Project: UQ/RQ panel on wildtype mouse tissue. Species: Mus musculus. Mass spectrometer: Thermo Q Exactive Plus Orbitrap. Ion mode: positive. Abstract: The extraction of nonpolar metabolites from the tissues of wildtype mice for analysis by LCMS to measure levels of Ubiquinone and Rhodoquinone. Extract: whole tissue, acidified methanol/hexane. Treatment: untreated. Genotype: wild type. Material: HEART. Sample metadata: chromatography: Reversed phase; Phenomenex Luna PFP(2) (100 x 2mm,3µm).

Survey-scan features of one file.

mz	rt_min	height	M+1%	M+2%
864.577	0.03	1.2e4	84	-
928.611	0.05	1.7e4	-	-
772.517	0.07	1.9e4	-	-
881.587	0.07	1.5e4	-	-
785.586	0.09	1.7e4	-	-
907.613	0.10	1.6e4	-	-
903.574	0.10	1.2e4	-	-
819.588	0.11	2.0e4	-	-
860.518	0.12	1.6e4	-	-
854.564	0.14	1.3e4	-	-
907.595	0.14	1.6e4	-	-
908.530	0.15	1.3e4	-	-
736.574	0.15	1.4e4	-	-
819.593	0.16	2.2e4	-	-
862.533	0.16	1.4e4	-	-
907.615	0.16	1.7e4	-	-
770.520	0.17	1.6e4	-	-
832.506	0.17	1.2e4	-	-
772.528	0.18	1.2e4	-	-
882.465	0.19	1.4e4	-	-
944.490	0.20	1.3e4	-	-
854.549	0.21	1.2e4	-	-
908.523	0.21	1.3e4	-	-
907.589	0.21	1.3e4	-	-
881.585	0.21	1.3e4	-	-
838.537	0.22	2.6e4	-	-
844.696	0.22	2.3e4	-	-
856.514	0.22	1.3e4	58	-
801.681	0.24	1.7e4	-	-
877.524	0.25	1.2e4	-	-
854.551	0.27	1.4e4	-	-
907.616	0.28	1.7e4	-	-
838.535	0.28	2.4e4	-	-
882.466	0.28	1.5e4	-	-
881.573	0.28	1.4e4	-	-
908.530	0.28	1.6e4	-	-
831.507	0.29	2.0e4	-	-
931.531	0.29	2.0e4	-	-
878.558	0.29	1.2e4	-	-
933.534	0.30	1.2e4	-	-
844.673	0.30	2.1e4	-	-
931.516	0.30	1.9e4	55	-
611.185	0.30	1.3e4	-	-
858.513	0.31	1.2e4	-	-
801.685	0.31	2.1e4	-	-
914.457	0.31	1.3e4	-	-
703.558	0.31	1.2e4	-	-
854.548	0.32	1.5e4	-	-
817.552	0.32	1.6e4	-	-
907.593	0.32	1.5e4	-	-
770.522	0.33	1.3e4	-	-
793.248	0.34	1.9e4	-	-
907.616	0.34	1.5e4	-	-
903.573	0.34	1.3e4	-	-
834.518	0.34	1.3e4	-	-
852.524	0.35	1.2e4	-	-
908.512	0.36	1.7e4	-	-
801.692	0.37	1.7e4	-	-
787.467	0.37	1.5e4	-	-
801.680	0.38	1.4e4	-	-
878.559	0.38	1.3e4	-	-
931.531	0.38	1.6e4	-	-
881.570	0.39	1.5e4	-	-
931.525	0.39	1.9e4	65	-
907.587	0.39	1.4e4	-	-
846.621	0.39	1.3e4	-	-
914.455	0.39	1.2e4	67	-
838.541	0.40	2.4e4	29	-
850.480	0.41	1.2e4	-	-
860.513	0.41	2.0e4	-	-
898.488	0.42	1.4e4	-	-
944.490	0.42	1.2e4	-	-
834.517	0.42	1.3e4	70	-
848.474	0.43	1.8e4	-	-
903.575	0.43	1.2e4	-	-
817.550	0.44	1.2e4	-	-
718.544	0.44	2.8e4	-	-
838.532	0.44	2.9e4	-	-
770.547	0.44	1.4e4	-	-
839.558	0.44	1.3e4	-	-
785.587	0.45	2.7e4	-	-
838.550	0.45	2.6e4	-	-
908.527	0.45	1.8e4	-	-
890.582	0.46	1.8e4	-	-
820.580	0.46	1.3e4	-	-
912.564	0.46	1.5e4	-	-
614.480	0.46	1.3e4	-	-
834.617	0.46	1.2e4	-	-
817.705	0.46	2.5e4	-	-
854.549	0.46	2.3e4	-	-
878.578	0.46	2.2e4	-	-
884.450	0.46	1.4e4	-	-
672.521	0.46	1.3e4	-	-
616.460	0.46	1.3e4	-	-
740.532	0.47	2.4e4	58	-
877.508	0.47	2.2e4	-	-
864.564	0.47	1.9e4	-	-
832.509	0.47	1.8e4	-	-
681.481	0.47	1.2e4	-	-
708.508	0.47	3.3e4	39	-
772.526	0.47	1.9e4	-	-
856.517	0.47	1.7e4	64	-
704.529	0.47	1.2e4	-	-
720.554	0.47	2.6e4	-	-
730.555	0.47	2.2e4	-	-
928.584	0.47	2.0e4	-	-
756.556	0.47	2.0e4	-	-
866.652	0.47	1.9e4	-	-
655.562	0.47	1.5e4	-	-
792.949	0.47	3.2e4	-	-
928.774	0.47	3.1e4	55	-
678.477	0.47	2.4e4	-	-
693.521	0.47	2.3e4	-	-
907.596	0.47	2.0e4	-	-
812.031	0.47	2.0e4	-	-
675.497	0.47	1.9e4	-	-
802.673	0.47	1.7e4	-	-
830.666	0.47	1.7e4	-	-
792.076	0.47	1.6e4	-	-
902.760	0.47	1.5e4	-	-
900.744	0.47	1.4e4	-	-
610.621	0.47	1.2e4	-	-
792.161	0.48	3.2e4	44	-
801.694	0.48	2.9e4	-	-
885.551	0.48	2.5e4	-	-
746.572	0.48	2.2e4	33	-
806.561	0.48	1.8e4	-	-
703.542	0.48	1.8e4	-	-
732.550	0.48	1.7e4	-	-
878.564	0.48	1.7e4	-	-
892.666	0.48	1.6e4	-	-
642.511	0.48	1.6e4	-	-
723.501	0.48	1.4e4	-	-
688.520	0.48	1.2e4	-	-
917.579	0.48	3.2e4	-	-
753.565	0.48	3.0e4	-	-
634.451	0.48	2.6e4	50	-
804.551	0.48	2.3e4	-	-
722.507	0.48	2.1e4	-	-
738.544	0.48	2.1e4	-	-
680.478	0.48	1.9e4	-	-
652.417	0.48	1.8e4	-	-
918.565	0.48	1.8e4	-	-
600.484	0.48	1.3e4	-	-
644.494	0.48	2.0e4	-	-
696.434	0.48	1.8e4	-	-
781.561	0.48	1.7e4	-	-
797.560	0.48	1.6e4	-	-
903.574	0.48	1.5e4	-	-
846.642	0.48	1.5e4	-	-
954.782	0.48	1.3e4	-	-
608.387	0.48	2.8e4	-	-
820.012	0.48	1.6e4	-	-
665.463	0.49	1.8e4	-	-
845.675	0.49	1.5e4	-	-
850.480	0.49	1.5e4	-	-
912.557	0.49	1.4e4	-	-
838.534	0.49	2.9e4	-	-
886.547	0.49	1.9e4	-	-
881.567	0.49	1.6e4	-	-
933.526	0.49	1.2e4	-	-
898.488	0.49	1.5e4	-	-
831.510	0.49	3.4e4	-	-
882.475	0.49	2.3e4	-	-
852.510	0.49	1.2e4	-	-
893.484	0.50	2.9e4	52	-
787.464	0.50	1.7e4	-	-
907.612	0.50	1.7e4	-	-
908.511	0.50	2.1e4	-	-
849.477	0.50	1.7e4	-	-
626.520	0.50	2.2e4	-	-
846.628	0.50	1.3e4	-	-
753.557	0.51	1.8e4	-	-
908.526	0.51	2.4e4	-	-
862.527	0.51	1.9e4	-	-
848.476	0.51	1.9e4	-	-
801.681	0.51	1.8e4	-	-
832.501	0.51	1.8e4	-	-
902.591	0.52	2.3e4	-	-
907.600	0.52	1.9e4	-	-
845.679	0.52	1.4e4	-	-
856.527	0.52	1.3e4	-	-
820.579	0.52	1.2e4	-	-
870.695	0.53	1.8e4	-	-
878.566	0.54	1.3e4	-	-
838.550	0.57	1.2e4	-	-
931.526	0.59	2.2e4	-	-
898.489	0.59	1.3e4	-	-
854.540	0.59	1.3e4	-	-
813.676	0.59	2.0e4	-	-
844.676	0.60	1.2e4	-	-
902.566	0.60	1.2e4	-	-
852.514	0.60	1.3e4	-	-
908.526	0.61	1.7e4	-	-
847.478	0.62	2.2e4	-	-
908.510	0.62	1.7e4	-	-
811.604	0.62	1.3e4	-	-
763.541	0.62	3.1e4	-	-
817.549	0.62	1.3e4	-	-
902.589	0.62	2.0e4	-	-
841.570	0.62	1.9e4	-	-
727.547	0.63	1.7e4	-	-
870.697	0.63	1.7e4	-	-
763.559	0.63	3.4e4	-	-
854.548	0.63	2.1e4	-	-
808.588	0.64	2.1e4	-	-
907.597	0.64	1.7e4	-	-
838.539	0.64	2.8e4	-	-
680.479	0.64	1.6e4	-	-
767.544	0.64	3.3e4	-	-
850.480	0.65	1.6e4	-	-
831.505	0.65	3.3e4	-	-
878.547	0.65	1.4e4	-	-
634.445	0.65	1.3e4	-	-
808.592	0.65	1.8e4	-	-
856.521	0.65	1.2e4	-	-
793.864	0.66	2.6e4	-	-
801.682	0.66	1.9e4	51	-
792.162	0.66	1.6e4	-	-
778.547	0.66	3.1e4	-	-
907.612	0.66	1.8e4	-	-
820.595	0.66	1.4e4	-	-
882.459	0.66	2.0e4	-	-
894.485	0.66	1.4e4	-	-
616.463	0.66	3.3e4	32	-
862.525	0.66	1.9e4	-	-
743.543	0.66	1.7e4	-	-
730.555	0.66	1.3e4	-	-
804.555	0.66	1.2e4	-	-
727.553	0.67	2.1e4	-	-
870.703	0.67	1.8e4	-	-
792.947	0.67	1.6e4	-	-
881.578	0.67	2.0e4	-	-
812.031	0.67	1.3e4	-	-
725.527	0.68	2.6e4	-	-
832.508	0.68	1.8e4	-	-
779.549	0.68	1.3e4	-	-
763.559	0.68	3.4e4	-	-
942.484	0.68	2.3e4	-	-
793.248	0.68	2.3e4	-	-
675.502	0.68	1.5e4	-	-
957.530	0.68	1.5e4	-	-
944.490	0.68	1.3e4	-	-
834.514	0.68	1.2e4	-	-
882.465	0.68	1.7e4	-	-
902.571	0.68	1.5e4	-	-
848.467	0.68	1.9e4	-	-
832.516	0.69	1.4e4	-	-
817.546	0.69	1.3e4	-	-
674.505	0.69	2.1e4	-	-
616.187	0.69	2.7e4	36	44
678.389	0.69	1.3e4	-	-
626.216	0.70	2.0e4	50	-
817.693	0.70	1.9e4	-	-
928.582	0.70	1.4e4	-	-
845.678	0.70	1.3e4	-	-
678.900	0.70	1.3e4	-	-
844.696	0.70	2.3e4	-	-
621.214	0.70	1.4e4	-	-
632.227	0.70	1.3e4	-	-
833.245	0.70	1.2e4	-	-
611.250	0.70	1.2e4	-	-
763.565	0.70	2.8e4	-	-
648.198	0.70	1.4e4	-	-
848.476	0.71	1.8e4	-	-
852.514	0.71	1.3e4	-	-
813.542	0.71	3.0e4	-	-
644.495	0.71	1.4e4	-	-
908.534	0.71	1.4e4	-	-
878.551	0.71	1.5e4	-	-
838.532	0.71	2.1e4	-	-
878.565	0.71	1.4e4	-	-
693.522	0.72	1.5e4	-	-
832.242	0.72	1.4e4	-	-
903.576	0.72	1.3e4	-	-
601.524	0.72	1.8e4	-	-
854.564	0.72	1.7e4	-	-
681.481	0.72	1.3e4	-	-
813.521	0.72	3.3e4	-	-
928.608	0.72	1.9e4	-	-
601.515	0.73	1.8e4	-	-
736.575	0.73	1.3e4	-	-
811.618	0.73	2.8e4	-	-
929.587	0.73	1.2e4	-	-
601.521	0.74	1.8e4	-	-
903.589	0.74	1.5e4	-	-
930.599	0.74	1.2e4	-	-
908.530	0.74	1.5e4	-	-
931.534	0.74	1.2e4	-	-
881.602	0.74	2.7e4	-	-
763.568	0.74	2.5e4	-	-
845.678	0.74	1.3e4	-	-
692.526	0.75	3.1e4	-	-
902.589	0.75	2.9e4	-	-
793.248	0.75	1.7e4	-	-
833.445	0.75	1.4e4	-	-
808.589	0.75	2.9e4	-	-
832.501	0.75	2.1e4	-	-
785.587	0.75	1.8e4	-	-
903.573	0.75	1.3e4	-	-
772.530	0.75	1.2e4	-	-
813.546	0.76	3.4e4	-	-
852.510	0.76	1.5e4	-	-
898.485	0.76	1.2e4	-	-
778.557	0.76	2.2e4	-	-
908.509	0.76	2.0e4	-	-
838.532	0.76	2.6e4	-	-
931.527	0.76	2.0e4	-	-
862.534	0.78	1.3e4	-	-
809.585	0.78	1.4e4	-	-
928.583	0.78	1.4e4	-	-
914.456	0.78	1.3e4	-	-
730.551	0.78	1.3e4	-	-
817.551	0.78	1.5e4	-	-
849.476	0.79	1.7e4	-	-
877.507	0.79	2.7e4	-	-
907.595	0.80	1.5e4	-	-
834.519	0.80	1.3e4	-	-
779.550	0.80	1.2e4	-	-
763.561	0.80	3.0e4	-	-
727.547	0.80	2.0e4	-	-
844.674	0.80	1.9e4	-	-
883.522	0.80	1.3e4	-	-
793.249	0.81	2.2e4	-	-
854.545	0.81	2.1e4	-	-
908.527	0.82	1.9e4	-	-
881.576	0.82	1.9e4	-	-
834.526	0.82	1.2e4	-	-
862.528	0.82	1.9e4	-	-
932.526	0.82	1.2e4	-	-
957.529	0.83	1.4e4	-	-
903.581	0.83	1.3e4	-	-
928.585	0.83	1.5e4	-	-
854.550	0.84	1.8e4	-	-
878.553	0.84	1.4e4	-	-
844.697	0.84	2.3e4	-	-
898.490	0.84	1.3e4	-	-
944.490	0.84	1.3e4	-	-
844.674	0.84	1.8e4	-	-
722.508	0.85	1.4e4	-	-
841.566	0.85	2.7e4	37	-
854.559	0.85	1.9e4	-	-
846.627	0.85	1.3e4	-	-
839.551	0.86	1.3e4	-	-
740.526	0.86	1.4e4	49	-
932.527	0.86	1.3e4	-	-
933.528	0.86	1.2e4	-	-
860.521	0.86	2.5e4	-	-
746.578	0.86	1.3e4	-	-
864.554	0.87	1.6e4	-	-
817.544	0.87	1.4e4	-	-
848.473	0.87	2.1e4	-	-
820.588	0.87	1.8e4	-	-
798.543	0.87	1.3e4	-	-
763.553	0.87	2.9e4	-	-
881.573	0.87	1.6e4	-	-
883.523	0.87	1.6e4	-	-
898.488	0.87	1.4e4	-	-
746.569	0.87	1.2e4	-	-
865.579	0.87	1.2e4	-	-
738.536	0.88	1.2e4	56	-
907.590	0.88	1.4e4	-	-
771.558	0.88	2.7e4	-	-
754.535	0.88	1.7e4	-	-
845.680	0.88	1.3e4	-	-
908.529	0.89	1.6e4	-	-
864.567	0.89	1.6e4	-	-
882.458	0.89	1.5e4	-	-
817.550	0.90	1.4e4	-	-
881.579	0.90	1.5e4	-	-
839.552	0.90	1.2e4	-	-
854.540	0.91	1.9e4	53	-
793.249	0.91	2.1e4	-	-
864.561	0.91	1.5e4	-	-
655.561	0.91	1.3e4	-	-
646.551	0.91	1.6e4	-	-
854.554	0.92	2.0e4	-	-
870.697	0.92	1.9e4	-	-
787.463	0.92	1.8e4	-	-
771.558	0.93	1.4e4	-	-
838.537	0.93	3.0e4	-	-
820.581	0.93	2.3e4	-	-
848.464	0.93	1.8e4	-	-
610.183	0.93	1.5e4	-	-
859.527	0.94	2.2e4	-	-
882.482	0.94	1.7e4	-	-
738.542	0.94	1.2e4	-	-
850.482	0.94	1.3e4	-	-
863.563	0.94	3.3e4	-	-
856.521	0.94	1.3e4	-	-
903.579	0.95	1.3e4	-	-
736.576	0.95	1.2e4	-	-
601.524	0.95	2.1e4	-	-
808.594	0.96	2.4e4	-	-
902.588	0.96	2.1e4	-	-
881.577	0.96	1.9e4	-	-
740.532	0.96	1.5e4	-	-
907.596	0.96	1.4e4	-	-
834.521	0.97	1.5e4	-	-
793.250	0.97	2.0e4	-	-
